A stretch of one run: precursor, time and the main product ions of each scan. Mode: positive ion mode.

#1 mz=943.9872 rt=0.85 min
{"peak_list": {"943.9825": 100, "595.8881": 35, "444.9519": 34, "803.7097": 30, "633.0088": 29, "419.8057": 28, "881.1259": 28, "800.3093": 27, "649.0439": 26, "568.7385": 25, "627.5589": 24, "797.7076": 23, "753.9305": 23, "921.9924": 23, "650.9395": 19, "875.2525": 18, "544.3580": 17, "308.1361": 17, "477.7434": 16, "674.9955": 13, "763.7107": 13, "140.0756": 12}}

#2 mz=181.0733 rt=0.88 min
{"peak_list": {"159.9682": 100, "165.0840": 58, "141.9578": 56, "131.9756": 47, "137.8961": 46, "138.0689": 45, "143.9966": 44, "165.1224": 43, "140.9499": 41, "95.0142": 39, "112.9583": 39, "113.9598": 39, "164.0741": 34, "177.9799": 33, "157.9723": 32}}

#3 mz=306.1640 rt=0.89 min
{"peak_list": {"219.1285": 100, "270.1409": 73, "147.0903": 47, "132.0995": 43, "147.0727": 42, "207.0103": 38, "175.0735": 37, "288.1466": 36, "114.0596": 33, "238.0794": 33, "271.1463": 33, "173.1284": 32, "246.8609": 31, "107.0664": 30, "109.0626": 30, "86.0918": 30, "215.9017": 28, "265.1210": 26, "267.0277": 25, "271.7981": 14, "288.0571": 14, "271.9554": 13}}

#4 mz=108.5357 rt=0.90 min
{"peak_list": {"98.5120": 100, "90.9488": 45}}

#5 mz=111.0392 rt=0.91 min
{"peak_list": {"99.0131": 100, "88.0284": 66, "87.0028": 59, "111.0396": 48}}

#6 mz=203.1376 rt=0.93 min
{"peak_list": {"132.1042": 100, "109.9676": 63, "143.0678": 59, "181.9482": 48, "160.9294": 43, "179.9506": 42, "183.9540": 37, "167.0284": 16}}

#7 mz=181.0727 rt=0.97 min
{"peak_list": {"159.9698": 100, "181.0689": 83, "138.0876": 41, "144.9882": 38, "139.9799": 33, "165.0457": 32, "84.9612": 31, "172.9714": 28, "95.0472": 26, "141.9567": 26, "108.0518": 24, "139.9604": 23, "97.9674": 22, "121.9712": 17, "156.1387": 17, "113.9585": 14, "161.9776": 12, "93.9457": 11, "151.0366": 9, "130.9704": 6}}

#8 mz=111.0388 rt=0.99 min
{"peak_list": {"79.0183": 100, "88.0245": 91, "99.0107": 69, "100.0117": 66, "97.0225": 62, "82.0186": 61, "87.0054": 29}}

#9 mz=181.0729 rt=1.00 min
{"peak_list": {"113.9644": 100, "181.0703": 98, "159.9700": 82, "149.0277": 53, "97.9667": 51, "155.1144": 47, "123.0802": 46, "129.9758": 44, "177.9745": 44, "164.1148": 42, "141.9599": 41, "84.9666": 39, "139.9603": 37, "139.9815": 37, "143.9893": 37, "131.9688": 36, "115.9783": 35, "147.9522": 33, "161.9522": 31, "148.9743": 30}}

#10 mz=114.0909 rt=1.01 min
{"peak_list": {"114.0871": 100, "87.0434": 36, "88.0208": 35}}

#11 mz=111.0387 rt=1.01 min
{"peak_list": {"99.0110": 100, "87.0017": 85, "100.0317": 62, "88.0208": 48, "108.0208": 37, "97.0245": 35, "77.9792": 16}}

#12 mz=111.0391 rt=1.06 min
{"peak_list": {"99.0133": 100, "88.0232": 37, "97.0294": 35, "79.0166": 33, "95.9971": 29, "90.0089": 28, "101.0083": 27, "87.0009": 26, "96.0048": 26, "76.9103": 25, "99.0302": 20, "96.9404": 6, "111.0396": 6}}

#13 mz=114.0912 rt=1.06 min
{"peak_list": {"114.0915": 100, "85.9554": 24}}

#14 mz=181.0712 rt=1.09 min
{"peak_list": {"181.0717": 100, "159.9677": 78, "141.9556": 61, "124.0549": 50, "113.9616": 46, "157.9710": 44, "135.9515": 43, "177.9814": 40, "123.0407": 38, "162.0046": 37, "163.1385": 36, "175.9755": 33, "118.9062": 33, "97.9688": 31, "115.9763": 30, "138.0620": 30, "129.9759": 27, "163.9419": 27, "153.0541": 26, "131.9848": 24, "165.0535": 22, "95.9720": 21}}

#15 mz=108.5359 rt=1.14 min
{"peak_list": {"87.0073": 100, "96.0051": 97, "95.0104": 95, "90.9487": 78}}

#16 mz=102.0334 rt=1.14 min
{"peak_list": {"97.0294": 100, "84.9612": 42, "88.0218": 38}}

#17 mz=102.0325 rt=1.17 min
{"peak_list": {"88.0232": 100, "97.0284": 36, "84.9593": 28}}

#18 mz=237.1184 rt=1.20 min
{"peak_list": {"166.0842": 100, "177.0423": 55, "167.0900": 45, "163.0724": 41, "120.0795": 39, "237.1202": 35, "201.1489": 21}}

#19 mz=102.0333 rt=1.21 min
{"peak_list": {"79.0166": 100, "88.0232": 56, "97.0286": 49, "87.9555": 28, "87.8959": 24}}

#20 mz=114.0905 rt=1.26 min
{"peak_list": {"114.0907": 100, "90.8956": 53}}

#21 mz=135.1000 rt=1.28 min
{"peak_list": {"135.1035": 100, "89.0571": 61, "115.9687": 44, "116.9674": 37}}

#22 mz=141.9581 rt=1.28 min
{"peak_list": {"107.0828": 100, "102.0318": 87, "100.9544": 81, "106.9471": 56, "131.9710": 54}}

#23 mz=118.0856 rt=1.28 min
{"peak_list": {"118.0847": 100, "98.9886": 13}}

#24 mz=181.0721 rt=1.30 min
{"peak_list": {"181.0751": 100, "159.9678": 59, "113.9620": 49, "177.9855": 43, "131.9721": 42, "124.0526": 38, "158.9808": 36, "163.0470": 36, "137.0849": 35, "141.9548": 34, "156.0567": 34, "98.9510": 25, "156.1437": 23, "125.9574": 22, "163.0039": 18, "118.9104": 4}}

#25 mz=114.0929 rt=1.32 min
{"peak_list": {"114.0915": 100, "97.0266": 35}}

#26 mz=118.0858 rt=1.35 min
{"peak_list": {"118.0873": 100, "80.0912": 3}}

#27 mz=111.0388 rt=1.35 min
{"peak_list": {"99.0103": 100, "87.0037": 78, "90.0090": 44, "77.9968": 37, "78.0109": 35, "89.8789": 9}}

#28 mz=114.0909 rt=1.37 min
{"peak_list": {"114.0901": 100, "96.0773": 26}}

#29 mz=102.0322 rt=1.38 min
{"peak_list": {"79.0131": 100, "88.0224": 93, "97.0325": 89, "88.0601": 75, "84.9594": 55}}

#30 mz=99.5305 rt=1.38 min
{"peak_list": {"88.0229": 100, "97.0304": 65}}

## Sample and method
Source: Homo sapiens
Mass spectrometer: maXis
Clinical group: healthy
Treatment: personal products resumed
Material: skin swab, Foot
Method: C18 positive ESI, maXis Q-TOF
Time: week 9
Project: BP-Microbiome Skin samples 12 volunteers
